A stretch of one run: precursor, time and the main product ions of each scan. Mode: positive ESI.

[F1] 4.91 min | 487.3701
93.0671 561
105.0711 561
121.0565 578
151.0757 544
157.1021 510
163.0930 442
175.0862 510
179.0743 578
183.0727 408
187.0735 629
188.0799 544
197.0828 1327
199.0979 527
227.1783 544
257.1233 544
269.2272 527
305.1467 544
312.2712 476
398.2840 680
407.2945 391
485.3686 1820
487.3680 9999

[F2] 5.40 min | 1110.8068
86.0965 491
97.1000 171
146.9815 4233
164.9884 550
184.0760 154
204.0829 393
299.2580 145
355.1930 154
441.2405 239
467.2563 196
503.4095 154
504.3466 149
512.6150 154
526.3459 171
565.5380 162
577.5130 743
578.5156 456
579.5262 192
599.5019 2479
600.5031 841
721.4979 188
723.3325 230
723.4918 4399
724.3678 171
724.4979 2053
725.5012 384
779.5676 205
780.5557 333
781.5569 320
782.3958 354
782.5645 9999
783.3944 158
783.5705 5097
784.5729 1199
785.5753 188
786.5760 222

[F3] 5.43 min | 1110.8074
86.0966 477
104.1098 323
139.0617 260
146.9822 2175
147.9758 246
164.9948 456
188.0111 253
239.2349 393
298.0570 267
459.2516 400
467.2399 267
500.3074 232
577.3902 274
577.4512 365
577.5168 1059
578.5202 456
580.5256 225
599.4073 295
599.4992 2106
600.4987 814
601.4696 225
653.1577 232
723.3758 302
723.4907 3740
724.4968 1031
725.5048 758
727.5075 379
757.5933 302
780.5521 295
782.4274 709
782.5657 9999
782.7208 239
783.4380 337
783.5708 4526
784.5729 1025
785.5778 554

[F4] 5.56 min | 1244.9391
86.0975 312
138.0529 171
146.9821 940
164.9898 163
181.0837 154
184.0721 519
204.0852 497
285.1797 154
349.2120 149
366.1396 655
527.3334 180
565.5104 158
573.4034 202
575.3124 145
577.5193 796
578.5204 255
599.4974 1745
600.5046 567
601.5215 207
721.4697 158
723.4919 2109
724.4291 176
724.4904 651
725.5055 303
727.4762 233
780.5500 387
780.8643 145
781.5522 294
782.2085 163
782.5662 9999
783.5688 4721
784.3370 176
784.5714 1789
785.5817 246
801.5173 163
809.5951 158

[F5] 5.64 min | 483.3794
85.0282 931
109.0623 594
116.0696 614
155.0124 673
184.0759 614
196.1306 614
245.2290 594
286.2173 654
292.1460 713
313.2704 633
318.8640 614
321.2741 1228
335.0410 713
411.2846 654
453.3523 772
463.3203 436
483.3777 9999

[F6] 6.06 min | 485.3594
95.0836 458
106.0676 506
126.0432 569
136.0768 569
140.0553 411
175.1230 569
177.1262 521
184.0743 395
202.0531 427
203.0668 458
211.0804 506
221.0787 474
243.0975 569
269.1918 458
292.3127 521
311.2574 490
342.3005 458
351.2382 379
483.3516 774
485.3582 9999

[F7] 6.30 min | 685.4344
119.0839 700
130.0406 880
133.1036 745
146.9794 632
165.0936 767
169.0881 700
184.0742 4492
188.0991 700
225.2137 677
227.1304 677
241.1084 700
263.1389 677
264.2627 609
265.2525 745
270.2761 880
282.1747 722
282.2793 1422
300.2874 1534
301.3011 677
385.1991 700
441.2172 722
497.2769 655
505.3599 677
553.3273 1151
563.2542 857
618.4680 542
648.6307 700
649.4738 722
665.4536 677
666.6220 700
667.6529 1265
669.3979 542
670.5302 677
683.4250 519
685.4332 9999

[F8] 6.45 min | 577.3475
95.0798 694
103.0399 605
107.0812 659
150.1277 551
184.0744 516
191.0329 551
205.0482 623
208.1050 623
209.0829 587
211.1410 587
216.1440 641
240.2065 747
250.2526 747
267.2092 587
278.2856 712
324.2963 480
324.9165 551
333.3303 551
478.9271 551
510.5394 551
561.2896 605
574.5253 427
575.5079 1014
577.3517 9999

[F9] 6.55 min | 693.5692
117.0909 428
125.0013 428
125.0948 499
135.0775 428
138.1288 485
177.1157 428
181.1294 599
184.0734 9999
185.0760 1940
186.0750 399
193.0721 442
202.0875 642
255.1600 428
285.2202 514
293.1748 613
296.2173 528
310.3167 514
319.2461 414
326.2781 514
337.2547 300
344.2660 357
353.2643 1084
354.2733 471
355.2630 471
371.0312 442
376.1735 456
396.2598 528
410.2958 485
625.1382 485
628.5515 357
663.4277 442
690.4485 442
690.8310 371
693.5658 4436

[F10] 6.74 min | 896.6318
81.0687 392
91.0400 594
169.1404 416
170.1831 416
173.1077 440
175.1310 476
209.1418 428
220.1945 369
230.1385 428
248.2445 476
252.2706 666
264.2704 1058
265.2535 725
270.1921 476
272.2560 1022
282.2438 737
282.2789 4030
283.2812 1498
300.2899 1189
314.2675 915
318.3017 594
319.2946 404
506.4928 535
518.4903 1082
536.4996 1736
537.5036 440
554.5143 9999
555.5167 3069
556.4116 416
556.5278 1117
572.1172 381
572.3970 547
572.5222 6991
573.3494 381
573.5257 2688
574.5344 404

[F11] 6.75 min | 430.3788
109.0988 211
121.0641 401
135.0809 147
135.1163 108
136.0876 521
137.0938 731
138.1011 108
149.0964 563
150.0979 102
151.0776 181
152.0823 247
163.0783 122
163.1116 588
164.0832 2438
165.0905 9999
166.0948 1268
167.0932 135
173.0931 175
175.1116 170
177.0905 559
177.1252 157
178.0943 195
179.1024 149
187.1123 182
191.1059 715
201.1261 128
203.1025 105
204.1144 105
205.1213 1185
206.1264 270
216.1488 108
219.1356 277
233.1545 168
247.1664 109
289.2208 111
430.3791 1468

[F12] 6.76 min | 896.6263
104.1099 542
109.1018 410
117.0866 410
121.1069 423
135.1169 462
177.1104 449
234.1451 542
250.0330 436
252.2642 621
253.2709 410
264.2629 608
265.2699 845
268.0589 449
272.2607 1189
273.2642 1070
282.2776 3737
283.2830 885
286.2975 423
299.2067 594
300.2888 1651
301.2877 621
314.2600 885
318.2986 1282
506.4810 964
534.9551 423
536.5012 1756
537.5017 845
554.5145 9999
555.3377 502
555.5147 2707
556.5154 1070
572.5215 7768
573.5275 2140
574.5288 608
587.1856 489
604.9257 515

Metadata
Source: Mus musculus
Instrument: impact
Genotype: ApoE knockout
Material: feces
Dataset: ApoE-Knockout Mice Hypoxia Antibiotics
